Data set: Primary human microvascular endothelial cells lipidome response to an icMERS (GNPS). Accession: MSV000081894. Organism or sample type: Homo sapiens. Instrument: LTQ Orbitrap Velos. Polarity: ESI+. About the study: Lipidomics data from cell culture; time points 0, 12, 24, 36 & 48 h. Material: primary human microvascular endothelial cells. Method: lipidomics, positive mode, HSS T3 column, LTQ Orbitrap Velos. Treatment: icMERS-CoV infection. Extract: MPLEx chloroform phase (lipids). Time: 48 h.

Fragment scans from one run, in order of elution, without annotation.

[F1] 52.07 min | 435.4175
95.0848 = 714; 97.1005 = 448; 109.1006 = 1000; 111.1163 = 411; 113.0591 = 397; 123.1163 = 899; 137.0956 = 218; 137.1319 = 956; 141.0905 = 303; 151.1475 = 476; 155.1061 = 229; 165.1267 = 268; 165.1631 = 309; 179.1786 = 286; 183.1373 = 557; 207.1734 = 213; 417.4078 = 331; 435.4130 = 542

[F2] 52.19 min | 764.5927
184.0067 = 833; 524.2327 = 47; 526.3578 = 40; 577.5430 = 79; 578.5513 = 82; 579.5087 = 1000; 623.5067 = 859; 706.5349 = 551; 746.4994 = 76; 764.5873 = 52

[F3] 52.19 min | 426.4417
336.3600 = 46; 380.4227 = 70; 396.4182 = 100; 408.4185 = 1000

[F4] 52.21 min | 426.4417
370.4483 = 47; 380.4296 = 42; 408.4839 = 1000; 409.4911 = 128

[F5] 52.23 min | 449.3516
109.0901 = 49; 123.1427 = 64; 137.1243 = 50; 141.1755 = 396; 142.1677 = 333; 149.1393 = 51; 151.1442 = 55; 165.2145 = 47; 179.1467 = 61; 289.1461 = 184; 290.1853 = 416; 291.1766 = 454; 308.2708 = 139; 309.2700 = 186; 391.4726 = 162; 393.4718 = 52; 430.8342 = 77; 431.4565 = 1000

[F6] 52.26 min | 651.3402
295.3015 = 635; 321.9949 = 367; 595.3860 = 123; 632.8437 = 49; 634.2262 = 1000

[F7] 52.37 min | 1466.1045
732.7070 = 583; 733.6710 = 1000; 734.6401 = 576; 746.6847 = 83; 747.7040 = 142; 748.6857 = 82; 916.7522 = 58; 917.7549 = 44; 1407.2275 = 48

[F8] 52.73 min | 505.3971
123.1630 = 42; 137.0860 = 42; 445.3527 = 87; 447.4126 = 96; 449.2516 = 293; 459.5511 = 65; 469.4683 = 124; 486.6811 = 94; 487.4623 = 1000; 488.5250 = 96

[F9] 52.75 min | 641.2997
267.2633 = 520; 340.0034 = 233; 622.8869 = 75; 624.2024 = 1000

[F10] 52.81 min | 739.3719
365.3118 = 50; 598.5656 = 201; 680.5698 = 119; 722.3600 = 1000

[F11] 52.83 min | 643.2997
267.1988 = 370; 268.2964 = 134; 269.3266 = 128; 340.0445 = 131; 341.1304 = 56; 342.0809 = 148; 625.3274 = 245; 626.3481 = 1000

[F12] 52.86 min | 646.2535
309.2780 = 187; 326.3695 = 62; 364.3704 = 56; 528.5745 = 42; 548.6415 = 48; 589.5502 = 145; 590.5850 = 189; 609.6979 = 48; 610.6302 = 95; 627.6685 = 295; 628.6501 = 1000; 629.5255 = 257; 638.1196 = 128

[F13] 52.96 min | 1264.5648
307.2787 = 318; 309.3045 = 1000; 310.2738 = 656; 335.3441 = 85; 351.1980 = 83; 353.2896 = 87; 395.1989 = 61; 483.4412 = 55; 571.5297 = 62; 574.6943 = 64; 782.6490 = 231; 783.8969 = 189; 832.7802 = 58; 899.8744 = 52; 940.8471 = 103; 1234.5480 = 81; 1247.1570 = 178; 1247.9496 = 136

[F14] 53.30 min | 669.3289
227.2872 = 57; 255.2074 = 173; 256.2603 = 63; 283.3050 = 54; 295.2576 = 466; 311.1799 = 62; 340.0732 = 168; 412.5013 = 60; 544.5837 = 235; 545.5478 = 391; 568.5762 = 55; 571.5188 = 55; 611.6768 = 84; 613.3183 = 413; 623.5700 = 72; 650.7097 = 443; 651.6407 = 825; 652.3582 = 1000

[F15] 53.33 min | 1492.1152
732.6585 = 625; 733.6465 = 951; 734.6460 = 520; 746.6625 = 97; 747.7039 = 130; 748.6910 = 87; 758.6614 = 617; 759.6780 = 1000; 760.6721 = 670; 772.6877 = 78; 773.6904 = 115; 774.6759 = 89; 916.7056 = 44; 942.7373 = 73; 943.7654 = 48; 1433.0548 = 121

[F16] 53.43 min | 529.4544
189.2220 = 58; 217.1347 = 59; 245.2238 = 50; 283.2923 = 57; 291.2548 = 49; 368.0928 = 60; 384.4103 = 89; 399.4271 = 116; 417.3069 = 58; 438.4875 = 55; 442.8382 = 49; 471.3520 = 86; 473.3513 = 259; 485.1820 = 52; 495.5507 = 67; 510.7787 = 86; 511.5397 = 1000; 512.2408 = 335

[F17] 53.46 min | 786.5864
184.0553 = 1000; 185.0276 = 195; 186.0406 = 110; 645.4774 = 56; 743.5621 = 43

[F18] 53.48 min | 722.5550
184.0265 = 1000; 185.0248 = 250; 186.0690 = 62; 359.2257 = 63; 362.2627 = 54; 364.2121 = 213; 598.5345 = 68; 662.4641 = 58; 704.5317 = 77

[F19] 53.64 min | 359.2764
121.1078 = 432; 135.0597 = 673; 163.1761 = 236; 171.2187 = 110; 191.2433 = 531; 201.0985 = 119; 205.1453 = 273; 247.2122 = 257; 277.2357 = 183; 283.2143 = 116; 289.3298 = 158; 303.2979 = 241; 327.2919 = 136; 330.3694 = 534; 331.3723 = 1000; 341.2132 = 685; 342.1897 = 288; 350.3502 = 123

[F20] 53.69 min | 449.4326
141.1208 = 185; 142.1785 = 130; 225.2079 = 188; 239.2524 = 167; 253.2445 = 193; 267.2286 = 217; 281.2900 = 240; 290.2237 = 166; 291.3103 = 202; 295.2639 = 207; 309.2944 = 353; 323.3390 = 191; 337.3315 = 175; 351.3588 = 156; 365.3678 = 247; 379.4012 = 152; 403.4824 = 154; 431.4810 = 1000

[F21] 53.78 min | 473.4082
89.0062 = 46; 132.0960 = 139; 134.9715 = 340; 135.9953 = 139; 137.0739 = 112; 247.1003 = 162; 248.0812 = 191; 249.1324 = 145; 342.3922 = 193; 360.2987 = 597; 361.2473 = 1000; 417.2793 = 258; 455.3866 = 175; 456.2604 = 59

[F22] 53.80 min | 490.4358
97.1006 = 415; 109.1003 = 428; 121.1003 = 430; 123.1160 = 807; 130.9560 = 300; 135.0801 = 337; 137.1319 = 443; 149.0227 = 1000; 151.1475 = 338; 169.0972 = 277; 191.1773 = 323; 221.2651 = 281; 233.1145 = 555; 239.8385 = 263; 246.2361 = 279; 383.1369 = 290; 472.4578 = 507

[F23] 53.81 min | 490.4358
121.1332 = 46; 233.2219 = 77; 234.2495 = 76; 289.3524 = 61; 290.3114 = 98; 307.2865 = 61; 308.3725 = 78; 332.3058 = 47; 350.2009 = 68; 376.7228 = 49; 416.6807 = 90; 434.4052 = 87; 435.3282 = 57; 445.3598 = 84; 454.4664 = 54; 462.5486 = 47; 472.5221 = 1000; 473.4585 = 615

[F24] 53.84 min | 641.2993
267.2564 = 568; 339.9914 = 232; 623.3753 = 158; 624.2884 = 1000

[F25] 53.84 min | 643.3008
267.2685 = 237; 268.2365 = 94; 269.3173 = 111; 339.9638 = 61; 340.9790 = 56; 342.1042 = 129; 625.1188 = 127; 626.2631 = 1000

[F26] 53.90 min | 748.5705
184.0730 = 1000; 185.0259 = 249; 186.0265 = 91; 388.2556 = 87; 390.2507 = 109; 730.5493 = 61

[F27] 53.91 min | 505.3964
165.1571 = 82; 235.1905 = 44; 239.2466 = 52; 326.2869 = 89; 447.4387 = 51; 448.8577 = 61; 449.4924 = 289; 459.5259 = 65; 469.4892 = 80; 487.5667 = 1000; 488.5395 = 63; 496.9543 = 47

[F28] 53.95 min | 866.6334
184.1379 = 100; 681.6320 = 1000; 807.7199 = 53; 808.7985 = 372; 831.7513 = 63; 848.7701 = 162; 849.6942 = 69

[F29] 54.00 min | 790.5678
184.0995 = 155; 605.6250 = 1000; 649.6028 = 451

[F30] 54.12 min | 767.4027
184.0619 = 78; 625.6162 = 191; 626.5958 = 1000; 750.3765 = 542
